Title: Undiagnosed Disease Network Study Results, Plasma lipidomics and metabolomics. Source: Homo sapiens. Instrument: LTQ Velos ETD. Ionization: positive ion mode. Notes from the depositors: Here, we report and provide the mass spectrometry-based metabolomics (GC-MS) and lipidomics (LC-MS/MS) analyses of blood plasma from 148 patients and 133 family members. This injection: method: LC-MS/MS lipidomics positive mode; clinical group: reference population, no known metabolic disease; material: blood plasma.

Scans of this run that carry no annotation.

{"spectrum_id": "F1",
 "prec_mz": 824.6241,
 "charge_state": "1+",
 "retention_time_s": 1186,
 "x": [184.096, 198.097, 528.475, 544.396, 641.529, 764.540, 765.612, 766.692, 792.893, 806.756],
 "i": [0.06, 0.02, 0.02, 0.11, 0.03, 0.08, 1.00, 0.53, 0.03, 0.03]}

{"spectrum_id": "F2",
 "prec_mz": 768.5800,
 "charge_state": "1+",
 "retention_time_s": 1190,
 "x": [184.057, 185.035, 186.039, 526.367, 527.413, 528.401],
 "i": [1.00, 0.21, 0.05, 0.03, 0.07, 0.03]}

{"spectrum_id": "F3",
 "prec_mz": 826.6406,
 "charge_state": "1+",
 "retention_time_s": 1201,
 "x": [184.063, 462.542, 464.465, 585.373, 627.539, 685.691, 696.644, 743.153, 758.080, 766.661, 767.691, 768.749, 795.773, 808.843],
 "i": [0.20, 0.24, 0.16, 0.07, 0.06, 0.06, 0.14, 0.05, 0.05, 0.15, 0.95, 1.00, 0.06, 0.15]}

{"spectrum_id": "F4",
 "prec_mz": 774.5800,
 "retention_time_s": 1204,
 "x": [184.089, 185.089, 186.066, 385.311, 390.316, 390.983, 464.423, 633.634, 745.105, 745.710, 756.646],
 "i": [0.65, 0.15, 0.05, 0.27, 1.00, 0.03, 0.03, 0.04, 0.02, 0.05, 0.14]}

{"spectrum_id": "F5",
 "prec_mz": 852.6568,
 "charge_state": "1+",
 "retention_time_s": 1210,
 "x": [465.419, 490.467, 722.511, 735.720, 792.703, 793.682, 794.681, 800.104, 803.746, 816.849, 832.729, 833.673, 834.730, 835.825],
 "i": [0.08, 0.13, 0.08, 0.09, 0.20, 0.99, 1.00, 0.07, 0.06, 0.08, 0.08, 0.07, 0.18, 0.10]}

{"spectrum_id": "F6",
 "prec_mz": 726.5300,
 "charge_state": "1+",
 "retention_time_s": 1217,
 "x": [361.308, 362.299, 363.390, 364.284, 365.261, 366.241, 707.565, 708.561],
 "i": [0.18, 0.29, 0.16, 0.86, 1.00, 0.38, 0.22, 0.30]}

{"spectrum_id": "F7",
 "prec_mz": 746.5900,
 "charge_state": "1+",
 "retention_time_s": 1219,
 "x": [184.053, 185.070, 186.088, 386.265, 481.230, 605.551, 623.559, 703.531],
 "i": [0.90, 0.22, 0.06, 0.06, 0.03, 0.16, 0.08, 1.00]}

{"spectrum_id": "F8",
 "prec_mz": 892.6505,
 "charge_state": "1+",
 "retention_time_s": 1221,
 "x": [760.729, 761.715, 833.715, 834.703, 874.791],
 "i": [0.17, 1.00, 0.04, 0.36, 0.02]}

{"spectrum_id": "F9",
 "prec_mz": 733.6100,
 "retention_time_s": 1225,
 "x": [184.048, 185.088, 186.025, 715.637],
 "i": [1.00, 0.30, 0.10, 0.15]}

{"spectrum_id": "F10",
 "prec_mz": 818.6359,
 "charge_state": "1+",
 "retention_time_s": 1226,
 "x": [184.069, 675.992, 677.788, 758.595, 759.664, 760.665, 800.579],
 "i": [0.12, 0.02, 0.04, 0.04, 0.18, 1.00, 0.03]}

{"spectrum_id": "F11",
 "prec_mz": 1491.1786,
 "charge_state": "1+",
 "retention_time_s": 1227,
 "x": [731.711, 745.831, 760.728, 774.743, 943.781],
 "i": [0.49, 0.03, 0.70, 0.08, 1.00]}

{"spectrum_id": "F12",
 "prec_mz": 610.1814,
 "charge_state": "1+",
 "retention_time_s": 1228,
 "x": [147.066, 149.045, 221.084, 239.095, 266.999, 281.051, 285.009, 299.061, 344.976, 355.070, 400.984, 415.036, 418.995, 489.055],
 "i": [0.03, 0.14, 0.30, 0.10, 0.09, 0.18, 0.22, 0.14, 0.03, 1.00, 0.15, 0.11, 0.05, 0.02]}
